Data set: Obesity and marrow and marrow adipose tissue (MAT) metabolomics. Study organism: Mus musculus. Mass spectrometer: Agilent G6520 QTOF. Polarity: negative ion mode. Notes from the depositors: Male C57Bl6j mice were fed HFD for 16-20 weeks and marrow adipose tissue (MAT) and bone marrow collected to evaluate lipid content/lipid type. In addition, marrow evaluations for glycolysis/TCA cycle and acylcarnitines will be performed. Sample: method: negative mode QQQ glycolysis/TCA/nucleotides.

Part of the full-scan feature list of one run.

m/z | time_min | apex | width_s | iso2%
297.826 | 11.67 | 7.8e2 | 44 | -
299.204 | 11.68 | 7.8e2 | 42 | -
285.103 | 11.70 | 1.4e3 | 51 | -
259.924 | 11.70 | 1.2e3 | 134 | -
517.275 | 11.70 | 1.2e3 | 11 | -
473.266 | 11.70 | 1.0e3 | 37 | -
447.270 | 11.70 | 8.1e2 | 14 | -
253.020 | 11.72 | 1.4e3 | 9 | -
445.234 | 11.72 | 8.1e2 | 6 | -
330.094 | 11.72 | 7.6e2 | 11 | -
171.135 | 11.73 | 7.7e2 | 12 | -
340.037 | 11.75 | 9.4e2 | 42 | -
504.283 | 11.77 | 9.7e2 | 63 | -
432.265 | 11.77 | 8.3e2 | 21 | -
269.249 | 11.78 | 1.0e3 | 26 | -
415.182 | 11.78 | 9.6e2 | 28 | -
419.209 | 11.78 | 8.1e2 | 27 | -
367.066 | 11.78 | 8.1e2 | 29 | -
530.313 | 11.80 | 1.2e3 | 12 | -
663.354 | 11.80 | 9.7e2 | 60 | -
490.283 | 11.80 | 9.5e2 | 13 | -
177.041 | 11.82 | 1.2e3 | 78 | -
346.097 | 11.82 | 9.5e2 | 43 | -
474.249 | 11.82 | 8.3e2 | 10 | -
263.061 | 11.82 | 8.3e2 | 7 | -
727.362 | 11.83 | 1.2e3 | 109 | -
543.290 | 11.85 | 8.5e2 | 135 | -
316.066 | 11.87 | 1.7e3 | 74 | -
263.057 | 11.87 | 8.8e2 | 11 | -
289.095 | 11.87 | 8.8e2 | 15 | -
415.177 | 11.87 | 8.6e2 | 5 | -
291.102 | 11.87 | 7.9e2 | 26 | -
326.024 | 11.90 | 1.6e3 | 126 | -
330.976 | 11.90 | 1.3e3 | 31 | -
332.919 | 11.90 | 1.3e3 | 95 | -
358.157 | 11.90 | 8.0e2 | 22 | -
253.017 | 11.92 | 1.4e3 | 11 | -
474.244 | 11.92 | 1.0e3 | 8 | -
490.273 | 11.92 | 8.5e2 | 8 | -
325.184 | 11.93 | 9.0e2 | 26 | -
374.146 | 11.93 | 8.2e2 | 35 | -
673.353 | 11.93 | 8.0e2 | 27 | -
499.278 | 11.93 | 7.9e2 | 29 | -
463.273 | 11.95 | 1.1e3 | 13 | -
276.934 | 11.95 | 1.1e3 | 80 | -
471.257 | 11.95 | 9.5e2 | 33 | -
389.123 | 11.97 | 1.4e3 | 41 | -
530.307 | 11.97 | 1.0e3 | 29 | -
484.243 | 11.97 | 8.8e2 | 48 | -
380.978 | 11.98 | 1.2e3 | 69 | -
531.300 | 12.00 | 1.1e3 | 11 | -
474.250 | 12.00 | 9.7e2 | 8 | -
460.232 | 12.03 | 8.6e2 | 18 | -
253.014 | 12.06 | 1.2e3 | 15 | -
341.035 | 12.08 | 1.5e3 | 25 | -
502.263 | 12.08 | 1.3e3 | 55 | -
473.269 | 12.08 | 1.0e3 | 16 | -
270.901 | 12.08 | 9.4e2 | 20 | -
263.059 | 12.08 | 8.6e2 | 11 | -
196.997 | 12.08 | 7.9e2 | 58 | -
209.067 | 12.11 | 1.3e3 | 153 | -
390.134 | 12.11 | 7.8e2 | 7 | -
490.283 | 12.13 | 1.1e3 | 22 | -
415.181 | 12.13 | 9.8e2 | 18 | -
729.363 | 12.13 | 9.0e2 | 64 | -
294.893 | 12.13 | 7.9e2 | 40 | -
673.345 | 12.15 | 8.9e2 | 16 | -
348.878 | 12.15 | 8.6e2 | 38 | -
328.959 | 12.15 | 8.3e2 | 14 | -
505.280 | 12.16 | 9.5e2 | 56 | -
230.918 | 12.18 | 9.2e2 | 61 | -
290.912 | 12.20 | 1.4e3 | 7 | -
195.037 | 12.20 | 1.1e3 | 39 | -
458.230 | 12.21 | 8.7e2 | 13 | -
134.893 | 12.23 | 1.1e3 | 46 | -
263.057 | 12.23 | 1.0e3 | 43 | -
156.946 | 12.23 | 7.5e2 | 19 | -
440.876 | 12.25 | 9.9e2 | 46 | -
304.069 | 12.25 | 9.7e2 | 11 | -
331.923 | 12.25 | 7.6e2 | 42 | -
297.032 | 12.26 | 1.1e3 | 51 | -
527.281 | 12.28 | 1.2e3 | 221 | -
346.095 | 12.28 | 9.3e2 | 39 | -
447.268 | 12.28 | 8.2e2 | 6 | -
289.097 | 12.28 | 8.0e2 | 11 | -
367.061 | 12.28 | 7.7e2 | 10 | -
134.866 | 12.30 | 1.2e3 | 46 | -
212.931 | 12.31 | 1.5e3 | 101 | -
531.296 | 12.33 | 1.1e3 | 46 | -
490.274 | 12.33 | 9.1e2 | 13 | -
543.293 | 12.35 | 1.0e3 | 34 | -
358.157 | 12.35 | 7.6e2 | 37 | -
445.234 | 12.36 | 1.1e3 | 37 | -
531.290 | 12.36 | 1.0e3 | 11 | -
729.355 | 12.36 | 8.5e2 | 12 | -
500.268 | 12.36 | 7.6e2 | 11 | -
372.140 | 12.38 | 9.5e2 | 51 | -
471.264 | 12.38 | 9.0e2 | 36 | -
511.287 | 12.38 | 8.3e2 | 22 | -
516.279 | 12.38 | 8.1e2 | 8 | -
250.039 | 12.40 | 1.0e3 | 27 | -
462.270 | 12.41 | 1.1e3 | 110 | -
419.213 | 12.41 | 8.5e2 | 9 | -
504.283 | 12.43 | 1.1e3 | 30 | -
530.309 | 12.43 | 1.1e3 | 17 | -
447.275 | 12.43 | 8.7e2 | 10 | -
293.894 | 12.45 | 8.5e2 | 44 | -
765.346 | 12.45 | 7.7e2 | 42 | -
318.066 | 12.46 | 9.0e2 | 35 | -
473.266 | 12.48 | 1.1e3 | 10 | -
289.099 | 12.48 | 1.0e3 | 43 | -
499.283 | 12.48 | 8.2e2 | 11 | -
500.262 | 12.48 | 8.2e2 | 11 | -
192.071 | 12.48 | 8.1e2 | 13 | -
367.066 | 12.48 | 8.0e2 | 13 | -
421.226 | 12.48 | 7.8e2 | 35 | -
230.917 | 12.50 | 9.7e2 | 22 | -
673.355 | 12.50 | 8.5e2 | 24 | -
285.102 | 12.51 | 1.3e3 | 18 | -
415.181 | 12.51 | 1.2e3 | 30 | -
352.861 | 12.51 | 7.7e2 | 16 | -
195.039 | 12.53 | 9.9e2 | 6 | -
155.948 | 12.53 | 8.9e2 | 68 | -
380.981 | 12.55 | 1.2e3 | 5 | -
458.225 | 12.55 | 1.1e3 | 101 | -
241.217 | 12.55 | 8.5e2 | 7 | -
446.242 | 12.56 | 1.1e3 | 17 | -
663.357 | 12.56 | 9.7e2 | 45 | -
543.285 | 12.56 | 9.5e2 | 12 | -
390.131 | 12.56 | 8.5e2 | 67 | -
360.146 | 12.56 | 8.2e2 | 94 | -
338.899 | 12.60 | 1.1e3 | 95 | -
317.095 | 12.60 | 9.6e2 | 13 | -
259.924 | 12.61 | 1.3e3 | 54 | -
432.265 | 12.61 | 8.4e2 | 36 | -
389.125 | 12.63 | 1.2e3 | 41 | -
516.280 | 12.63 | 1.1e3 | 16 | -
544.300 | 12.66 | 7.6e2 | 71 | -
447.267 | 12.68 | 9.8e2 | 18 | -
513.296 | 12.69 | 1.7e3 | 151 | -
276.937 | 12.69 | 1.1e3 | 18 | -
699.365 | 12.69 | 9.9e2 | 14 | -
193.056 | 12.69 | 9.7e2 | 32 | -
460.240 | 12.69 | 8.4e2 | 21 | -
402.999 | 12.71 | 1.4e3 | 139 | -
586.347 | 12.71 | 1.2e3 | 37 | -
157.124 | 12.71 | 9.9e2 | 106 | -
250.039 | 12.71 | 9.6e2 | 10 | -
532.305 | 12.71 | 8.2e2 | 34 | -
332.923 | 12.74 | 1.2e3 | 10 | -
462.269 | 12.78 | 1.3e3 | 20 | -
473.268 | 12.78 | 1.1e3 | 8 | -
530.304 | 12.78 | 1.1e3 | 18 | -
367.062 | 12.78 | 7.6e2 | 11 | -
458.228 | 12.79 | 1.1e3 | 17 | -
116.963 | 12.79 | 9.5e2 | 11 | -
330.974 | 12.81 | 1.3e3 | 35 | -
637.346 | 12.81 | 9.2e2 | 39 | -
519.270 | 12.81 | 7.8e2 | 12 | -
663.344 | 12.83 | 8.0e2 | 9 | -
372.141 | 12.84 | 8.2e2 | 32 | -
753.382 | 12.84 | 7.6e2 | 93 | -
544.303 | 12.86 | 1.0e3 | 8 | -
491.273 | 12.86 | 8.5e2 | 34 | -
270.935 | 12.86 | 7.7e2 | 10 | -
472.251 | 12.88 | 1.7e3 | 106 | -
502.268 | 12.88 | 1.1e3 | 18 | -
195.036 | 12.88 | 1.1e3 | 51 | -
474.247 | 12.88 | 7.9e2 | 6 | -
304.065 | 12.89 | 1.4e3 | 43 | -
463.271 | 12.89 | 1.4e3 | 58 | -
445.239 | 12.89 | 9.7e2 | 18 | -
514.290 | 12.89 | 7.9e2 | 40 | -
212.933 | 12.91 | 1.4e3 | 14 | -
250.044 | 12.91 | 1.0e3 | 9 | -
241.220 | 12.93 | 8.7e2 | 41 | -
727.363 | 12.94 | 1.3e3 | 280 | -
259.924 | 12.94 | 1.2e3 | 57 | -
263.059 | 12.94 | 1.1e3 | 11 | -
230.919 | 12.94 | 9.9e2 | 84 | -
432.263 | 12.94 | 8.5e2 | 13 | -
346.096 | 12.94 | 7.9e2 | 18 | -
289.909 | 12.96 | 1.5e3 | 10 | -
504.281 | 12.98 | 1.1e3 | 12 | -
699.359 | 12.98 | 1.0e3 | 103 | -
458.222 | 12.98 | 9.1e2 | 12 | -
404.995 | 12.98 | 7.8e2 | 57 | -
516.285 | 12.99 | 9.9e2 | 62 | -
447.271 | 12.99 | 9.7e2 | 8 | -
543.288 | 12.99 | 8.3e2 | 15 | -
463.267 | 13.01 | 1.3e3 | 5 | -
291.102 | 13.01 | 9.6e2 | 8 | -
234.995 | 13.01 | 7.8e2 | 9 | -
460.235 | 13.03 | 1.0e3 | 15 | -
309.104 | 13.03 | 8.4e2 | 28 | -
335.906 | 13.04 | 1.4e3 | 130 | -
473.266 | 13.04 | 1.1e3 | 14 | -
380.909 | 13.04 | 9.6e2 | 106 | -
331.922 | 13.04 | 8.1e2 | 13 | -
699.355 | 13.06 | 9.3e2 | 8 | -
177.041 | 13.08 | 1.2e3 | 58 | -
673.344 | 13.08 | 9.9e2 | 13 | -
663.351 | 13.08 | 8.7e2 | 10 | -
380.977 | 13.09 | 1.1e3 | 52 | -
253.016 | 13.11 | 1.5e3 | 59 | -
304.065 | 13.11 | 1.4e3 | 122 | -
134.893 | 13.11 | 1.2e3 | 38 | -
260.921 | 13.11 | 1.1e3 | 112 | -
196.998 | 13.11 | 9.7e2 | 11 | -
442.871 | 13.11 | 7.9e2 | 107 | -
517.281 | 13.13 | 1.7e3 | 109 | -
326.025 | 13.13 | 1.4e3 | 62 | -
485.270 | 13.13 | 8.7e2 | 25 | -
263.057 | 13.13 | 8.6e2 | 12 | -
499.277 | 13.13 | 8.4e2 | 16 | -
285.102 | 13.13 | 8.4e2 | 8 | -
156.946 | 13.13 | 8.1e2 | 60 | -
164.838 | 13.14 | 1.5e3 | 363 | -
276.934 | 13.14 | 1.2e3 | 41 | -
415.178 | 13.14 | 7.9e2 | 8 | -
543.296 | 13.14 | 7.6e2 | 16 | -
407.282 | 13.16 | 1.1e3 | 63 | -
291.100 | 13.16 | 9.0e2 | 10 | -
447.264 | 13.16 | 8.5e2 | 5 | -
214.917 | 13.16 | 8.5e2 | 53 | -
532.310 | 13.16 | 8.1e2 | 6 | -
329.095 | 13.18 | 1.6e3 | 203 | -
331.104 | 13.18 | 1.5e3 | 31 | -
528.290 | 13.18 | 7.8e2 | 25 | -
270.907 | 13.19 | 1.2e3 | 13 | -
155.949 | 13.19 | 1.1e3 | 29 | -
171.139 | 13.19 | 8.3e2 | 15 | -
358.160 | 13.19 | 8.2e2 | 26 | -
407.284 | 13.21 | 1.1e3 | 13 | -
699.362 | 13.21 | 9.8e2 | 12 | -
317.096 | 13.21 | 8.5e2 | 13 | -
208.074 | 13.23 | 1.2e3 | 19 | -
637.349 | 13.23 | 9.9e2 | 40 | -
241.217 | 13.23 | 9.8e2 | 11 | -
490.279 | 13.24 | 1.1e3 | 65 | -
446.241 | 13.24 | 1.1e3 | 45 | -
471.260 | 13.24 | 9.7e2 | 51 | -
325.182 | 13.26 | 8.8e2 | 10 | -
259.921 | 13.28 | 1.3e3 | 13 | -
134.894 | 13.28 | 1.1e3 | 11 | -
293.893 | 13.28 | 9.6e2 | 47 | -
328.964 | 13.28 | 7.7e2 | 15 | -
235.924 | 13.31 | 1.1e3 | 71 | -
447.271 | 13.31 | 1.1e3 | 28 | -
331.920 | 13.31 | 8.4e2 | 15 | -
330.974 | 13.32 | 1.4e3 | 10 | -
502.264 | 13.32 | 1.3e3 | 62 | -
499.285 | 13.32 | 9.8e2 | 8 | -
530.310 | 13.34 | 1.3e3 | 46 | -
174.062 | 13.36 | 8.3e2 | 16 | -
317.096 | 13.37 | 1.1e3 | 38 | -
474.248 | 13.39 | 1.2e3 | 17 | -
288.072 | 13.39 | 1.2e3 | 13 | -
605.346 | 13.39 | 7.6e2 | 56 | -
519.273 | 13.41 | 7.9e2 | 13 | -
388.132 | 13.42 | 1.2e3 | 8 | -
473.273 | 13.42 | 1.2e3 | 35 | -
270.904 | 13.42 | 1.1e3 | 6 | -
434.295 | 13.42 | 8.5e2 | 9 | -
499.271 | 13.42 | 8.2e2 | 11 | -
289.096 | 13.42 | 8.1e2 | 16 | -
309.103 | 13.42 | 7.9e2 | 30 | -
402.998 | 13.46 | 1.5e3 | 85 | -
531.292 | 13.47 | 1.1e3 | 28 | -
421.224 | 13.47 | 1.1e3 | 66 | -
134.892 | 13.49 | 1.1e3 | 39 | -
419.218 | 13.49 | 9.8e2 | 9 | -
212.931 | 13.52 | 1.6e3 | 76 | -
365.891 | 13.52 | 1.2e3 | 83 | -
699.357 | 13.52 | 9.7e2 | 47 | -
291.099 | 13.52 | 8.3e2 | 15 | -
196.996 | 13.52 | 8.2e2 | 32 | -
263.058 | 13.52 | 8.0e2 | 49 | -
348.877 | 13.54 | 1.2e3 | 56 | -
367.068 | 13.54 | 8.9e2 | 32 | -
330.977 | 13.56 | 1.1e3 | 10 | -
270.937 | 13.56 | 8.9e2 | 18 | -
753.379 | 13.56 | 7.7e2 | 45 | -
260.923 | 13.57 | 9.0e2 | 21 | -
380.978 | 13.57 | 7.9e2 | 7 | -
471.257 | 13.59 | 8.7e2 | 7 | -
390.249 | 13.59 | 8.0e2 | 8 | -
221.844 | 13.61 | 8.1e2 | 78 | -
617.348 | 13.62 | 8.3e2 | 48 | -
270.900 | 13.64 | 1.3e3 | 12 | -
235.926 | 13.64 | 9.2e2 | 12 | -
446.242 | 13.66 | 9.0e2 | 14 | -
500.268 | 13.66 | 7.9e2 | 25 | -
331.104 | 13.67 | 1.3e3 | 14 | -
195.037 | 13.67 | 1.2e3 | 10 | -
209.068 | 13.67 | 1.0e3 | 6 | -
341.035 | 13.69 | 1.5e3 | 120 | -
134.866 | 13.69 | 1.5e3 | 155 | -
253.019 | 13.69 | 1.4e3 | 6 | -
326.022 | 13.69 | 1.3e3 | 10 | -
581.364 | 13.69 | 9.2e2 | 13 | -
259.818 | 13.69 | 8.7e2 | 41 | -
415.182 | 13.69 | 8.6e2 | 58 | -
511.285 | 13.69 | 8.5e2 | 20 | -
380.909 | 13.69 | 8.1e2 | 9 | -
446.238 | 13.71 | 1.2e3 | 15 | -
208.073 | 13.71 | 1.1e3 | 185 | -
473.268 | 13.71 | 1.1e3 | 20 | -
519.274 | 13.71 | 9.7e2 | 8 | -
372.137 | 13.71 | 9.2e2 | 7 | -
663.359 | 13.71 | 8.3e2 | 16 | -
214.916 | 13.71 | 7.7e2 | 23 | -
530.315 | 13.72 | 1.2e3 | 11 | -
485.271 | 13.72 | 9.8e2 | 51 | -
491.269 | 13.72 | 9.5e2 | 41 | -
401.203 | 13.72 | 8.8e2 | 31 | -
445.240 | 13.74 | 9.7e2 | 14 | -
289.096 | 13.74 | 8.4e2 | 22 | -
504.283 | 13.76 | 1.3e3 | 31 | -
235.923 | 13.76 | 1.2e3 | 55 | -
193.055 | 13.77 | 9.1e2 | 49 | -
490.278 | 13.79 | 1.2e3 | 18 | -
132.869 | 13.81 | 1.4e3 | 255 | -
447.273 | 13.81 | 1.1e3 | 31 | -
291.105 | 13.81 | 8.5e2 | 7 | -
291.099 | 13.82 | 9.8e2 | 11 | -
471.262 | 13.84 | 1.1e3 | 14 | -
328.962 | 13.84 | 8.5e2 | 36 | -
174.060 | 13.84 | 7.9e2 | 15 | -
227.203 | 13.84 | 7.8e2 | 6 | -
356.999 | 13.86 | 1.3e3 | 16 | -
365.889 | 13.86 | 9.5e2 | 8 | -
346.093 | 13.86 | 8.9e2 | 29 | -
397.867 | 13.86 | 7.6e2 | 82 | -
622.329 | 13.87 | 8.5e2 | 36 | -
270.909 | 13.89 | 1.1e3 | 15 | -
348.877 | 13.89 | 1.1e3 | 19 | -
531.300 | 13.91 | 1.1e3 | 11 | -
499.279 | 13.91 | 9.6e2 | 33 | -
432.265 | 13.91 | 8.6e2 | 41 | -
531.294 | 13.92 | 1.2e3 | 37 | -
285.104 | 13.92 | 7.9e2 | 10 | -
697.353 | 13.94 | 1.3e3 | 432 | -
330.976 | 13.94 | 1.3e3 | 10 | -
331.102 | 13.94 | 1.3e3 | 9 | -
586.346 | 13.94 | 1.2e3 | 54 | -
475.289 | 13.94 | 8.9e2 | 6 | -
209.065 | 13.96 | 1.3e3 | 43 | -
605.348 | 13.96 | 7.9e2 | 11 | -
356.995 | 13.97 | 9.6e2 | 9 | -
390.130 | 13.97 | 8.6e2 | 37 | -
729.366 | 13.97 | 8.2e2 | 9 | -
227.203 | 13.99 | 1.2e3 | 43 | -
474.249 | 13.99 | 1.2e3 | 17 | -
516.282 | 13.99 | 1.1e3 | 29 | -
661.377 | 13.99 | 9.8e2 | 29 | -
234.996 | 13.99 | 7.9e2 | 6 | -
156.947 | 14.00 | 1.1e3 | 15 | -
380.905 | 14.00 | 7.9e2 | 32 | -
504.286 | 14.02 | 1.1e3 | 5 | -
214.916 | 14.02 | 9.7e2 | 37 | -
490.277 | 14.04 | 1.2e3 | 7 | -
177.043 | 14.04 | 1.1e3 | 14 | -
195.037 | 14.04 | 1.0e3 | 20 | -
372.138 | 14.04 | 8.3e2 | 47 | -
511.291 | 14.04 | 7.6e2 | 13 | -
527.281 | 14.05 | 1.2e3 | 152 | -
275.108 | 14.05 | 1.1e3 | 28 | -
446.244 | 14.05 | 1.1e3 | 12 | -
475.285 | 14.05 | 8.8e2 | 13 | -
404.997 | 14.05 | 8.6e2 | 44 | -
318.069 | 14.05 | 7.9e2 | 13 | -
291.101 | 14.05 | 7.7e2 | 14 | -
500.267 | 14.07 | 8.8e2 | 9 | -
462.271 | 14.09 | 1.4e3 | 31 | -
514.292 | 14.09 | 8.5e2 | 10 | -
431.186 | 14.09 | 7.9e2 | 11 | -
297.030 | 14.10 | 9.9e2 | 73 | -
331.923 | 14.10 | 7.9e2 | 42 | -
293.893 | 14.12 | 1.1e3 | 79 | -
485.273 | 14.12 | 8.9e2 | 12 | -
459.312 | 14.12 | 8.0e2 | 9 | -
418.239 | 14.12 | 7.7e2 | 11 | -
499.277 | 14.14 | 1.1e3 | 27 | -
458.221 | 14.14 | 1.0e3 | 10 | -
338.899 | 14.15 | 1.4e3 | 192 | -
380.977 | 14.15 | 9.6e2 | 95 | -
289.102 | 14.17 | 9.6e2 | 15 | -
519.280 | 14.17 | 9.6e2 | 19 | -
253.017 | 14.19 | 1.6e3 | 16 | -
389.126 | 14.20 | 1.1e3 | 12 | -
485.261 | 14.20 | 8.5e2 | 8 | -
532.303 | 14.20 | 8.2e2 | 13 | -
605.346 | 14.20 | 8.0e2 | 14 | -
194.906 | 14.20 | 7.7e2 | 12 | -
504.291 | 14.22 | 1.4e3 | 29 | -
331.103 | 14.22 | 1.4e3 | 44 | -
317.092 | 14.22 | 9.7e2 | 16 | -
586.349 | 14.22 | 9.3e2 | 15 | -
348.877 | 14.24 | 1.3e3 | 17 | -
